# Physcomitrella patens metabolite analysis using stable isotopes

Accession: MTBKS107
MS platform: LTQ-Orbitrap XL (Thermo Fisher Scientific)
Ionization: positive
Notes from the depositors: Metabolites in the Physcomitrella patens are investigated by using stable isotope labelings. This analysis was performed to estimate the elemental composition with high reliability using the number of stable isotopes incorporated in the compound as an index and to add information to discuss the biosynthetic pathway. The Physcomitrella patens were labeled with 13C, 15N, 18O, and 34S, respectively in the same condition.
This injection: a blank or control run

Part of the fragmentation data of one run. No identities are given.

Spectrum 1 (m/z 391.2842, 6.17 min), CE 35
149.0770 (100)
150.1583 (3)
166.9359 (25)
278.9191 (35)

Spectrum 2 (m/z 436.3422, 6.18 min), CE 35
391.1935 (100)

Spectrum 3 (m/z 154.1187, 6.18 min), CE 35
69.0011 (4)
71.0434 (10)
90.9609 (15)
93.9780 (6)
96.0993 (14)
109.8882 (48)
113.1097 (53)
113.9810 (4)
136.1006 (100)

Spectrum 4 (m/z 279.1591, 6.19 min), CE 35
149.1038 (22)
167.0721 (8)
201.1966 (17)
204.8633 (100)
233.0880 (6)
235.0581 (4)
237.8270 (41)
261.1038 (12)
263.1627 (3)

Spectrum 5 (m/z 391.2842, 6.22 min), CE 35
149.0060 (100)
150.1149 (4)
167.0095 (23)
259.7822 (3)
278.3159 (6)
278.9781 (36)
345.0758 (4)

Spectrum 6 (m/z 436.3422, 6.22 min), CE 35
390.9212 (100)

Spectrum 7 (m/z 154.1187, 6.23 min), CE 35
91.0272 (10)
98.0679 (4)
108.0677 (4)
109.1353 (6)
110.0855 (52)
113.0812 (51)
125.9354 (4)
136.0415 (100)
142.0619 (13)

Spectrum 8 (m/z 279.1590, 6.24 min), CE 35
149.0181 (23)
167.1553 (7)
193.0195 (5)
201.0789 (18)
204.9513 (100)
235.0204 (5)
237.7640 (34)
261.0371 (23)

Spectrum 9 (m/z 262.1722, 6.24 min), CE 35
100.1032 (4)
116.0679 (4)
122.0768 (9)
163.1435 (5)
178.0389 (4)
180.0169 (4)
188.0360 (4)
191.1939 (3)
199.2353 (5)
200.2017 (5)
201.8887 (9)
205.2374 (17)
206.2389 (14)
216.0683 (31)
217.0028 (9)
218.1006 (21)
219.7424 (22)
221.0442 (100)
225.8851 (9)
231.9681 (5)
234.2370 (14)
237.0654 (6)
238.8348 (17)
244.0035 (41)
245.1589 (36)
246.1567 (9)
247.0312 (47)
250.0916 (29)
253.1802 (8)
259.9370 (4)

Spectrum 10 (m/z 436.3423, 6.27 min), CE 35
149.1106 (4)
390.2876 (8)
390.9927 (100)

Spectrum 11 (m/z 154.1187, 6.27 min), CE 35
57.9809 (3)
71.0560 (29)
90.9816 (9)
97.9603 (6)
110.0923 (42)
112.0650 (9)
113.0562 (61)
114.0465 (4)
125.1219 (5)
126.0919 (22)
133.0673 (8)
136.0666 (100)
137.9610 (7)
141.8525 (9)
145.0083 (8)

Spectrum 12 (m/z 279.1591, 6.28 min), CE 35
149.0858 (24)
167.1313 (9)
193.0892 (4)
201.1833 (16)
204.8755 (100)
223.0445 (3)
233.0927 (4)
235.0840 (4)
237.8326 (38)
251.0306 (5)
255.7795 (4)
261.0486 (18)
263.0427 (5)

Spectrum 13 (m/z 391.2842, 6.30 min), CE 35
149.0794 (100)
150.1391 (4)
167.0695 (20)
260.9881 (5)
278.9001 (33)

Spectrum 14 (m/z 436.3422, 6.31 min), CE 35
390.3346 (7)
391.0268 (100)

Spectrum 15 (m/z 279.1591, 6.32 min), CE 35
149.1080 (30)
167.0635 (12)
201.1601 (10)
204.9565 (100)
233.0421 (4)
237.9834 (40)
261.0349 (14)

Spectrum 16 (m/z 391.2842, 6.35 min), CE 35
149.0245 (100)
150.1039 (4)
167.0956 (21)
278.9957 (41)

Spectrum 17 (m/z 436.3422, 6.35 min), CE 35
391.1922 (100)

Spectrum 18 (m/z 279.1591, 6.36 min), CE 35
149.1187 (23)
166.8915 (13)
201.1291 (15)
204.9046 (100)
219.0402 (4)
237.9560 (56)
260.8662 (18)
262.8344 (4)

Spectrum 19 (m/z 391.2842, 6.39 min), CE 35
149.0462 (100)
150.1485 (4)
167.0961 (20)
259.9157 (7)
260.7697 (13)
279.0276 (32)

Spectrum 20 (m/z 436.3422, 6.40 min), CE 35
390.9525 (100)

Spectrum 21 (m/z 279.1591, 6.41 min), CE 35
149.0799 (25)
167.0535 (8)
201.1811 (15)
204.8848 (100)
223.2000 (6)
235.1532 (4)
238.0080 (37)
251.0499 (3)
260.9462 (16)

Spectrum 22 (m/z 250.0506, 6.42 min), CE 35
208.9952 (100)
226.9141 (30)
232.0194 (8)
234.0052 (12)
234.9865 (9)

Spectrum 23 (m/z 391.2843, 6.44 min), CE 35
149.0616 (100)
150.1408 (4)
167.0392 (20)
278.9029 (41)
373.0437 (3)

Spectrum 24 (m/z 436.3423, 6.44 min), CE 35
391.0327 (100)

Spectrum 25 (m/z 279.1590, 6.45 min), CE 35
149.0675 (30)
167.0643 (17)
193.1843 (4)
201.1426 (16)
204.8083 (100)
221.1955 (4)
237.2919 (11)
238.0087 (50)
251.0585 (4)
255.7496 (6)
260.8618 (15)
263.1553 (4)

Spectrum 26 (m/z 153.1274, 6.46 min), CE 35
81.0860 (4)
93.0725 (11)
97.0604 (6)
107.1206 (8)
109.0281 (64)
111.1388 (12)
111.9643 (9)
125.0022 (9)
126.0463 (4)
135.1341 (100)

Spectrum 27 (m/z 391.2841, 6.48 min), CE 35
149.0974 (100)
150.1328 (5)
167.0322 (27)
259.7579 (4)
278.9263 (44)
345.2018 (3)

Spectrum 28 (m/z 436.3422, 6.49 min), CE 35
149.0250 (3)
390.2115 (11)
391.0403 (100)

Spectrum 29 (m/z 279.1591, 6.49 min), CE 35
148.9981 (22)
167.0022 (13)
193.0399 (6)
201.1138 (15)
205.0497 (100)
221.1712 (4)
233.0542 (3)
235.0876 (5)
238.1004 (26)
251.2067 (3)
260.8775 (12)

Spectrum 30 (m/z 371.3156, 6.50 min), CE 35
110.8922 (9)
129.0188 (45)
147.0586 (46)
241.1135 (23)
258.9428 (100)
325.0801 (4)
330.0571 (12)
339.1714 (5)
352.8530 (10)
354.0330 (9)
355.2169 (38)

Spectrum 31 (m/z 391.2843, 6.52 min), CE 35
149.0169 (100)
150.1394 (4)
167.0014 (20)
278.9537 (40)
279.9270 (3)
345.1602 (3)
349.8394 (4)

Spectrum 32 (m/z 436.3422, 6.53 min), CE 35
390.4438 (19)
391.1427 (100)

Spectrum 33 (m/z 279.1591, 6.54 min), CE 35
149.1306 (30)
167.0335 (11)
201.0677 (17)
204.9108 (100)
221.1031 (4)
234.9855 (4)
238.0197 (36)
255.7836 (10)
261.1132 (23)

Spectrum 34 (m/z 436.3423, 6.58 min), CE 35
390.9576 (100)

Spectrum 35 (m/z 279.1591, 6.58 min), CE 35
149.1612 (32)
166.9483 (20)
201.1189 (16)
205.0331 (100)
221.2725 (6)
233.1409 (5)
235.0470 (4)
237.9155 (53)
251.0551 (4)
255.8185 (4)
261.0636 (20)
262.9510 (5)

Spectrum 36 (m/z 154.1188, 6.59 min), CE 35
69.0612 (4)
71.0682 (17)
90.9695 (6)
109.8799 (44)
113.0239 (39)
113.9566 (5)
126.1047 (20)
136.0420 (100)
137.0896 (3)

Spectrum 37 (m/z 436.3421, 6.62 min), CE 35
390.3704 (12)
391.0141 (100)

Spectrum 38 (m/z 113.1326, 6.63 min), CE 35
71.0081 (11)
82.9211 (6)
85.0463 (23)
91.9060 (38)
95.1095 (100)
100.8792 (18)

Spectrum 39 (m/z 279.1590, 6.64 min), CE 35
149.1845 (26)
167.0182 (11)
201.1904 (19)
205.0444 (100)
207.1935 (5)
219.2563 (5)
221.2614 (3)
234.9476 (7)
237.8004 (46)
251.1789 (4)
255.0295 (4)
260.9520 (21)

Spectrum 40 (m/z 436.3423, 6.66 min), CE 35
390.2474 (6)
390.9586 (100)
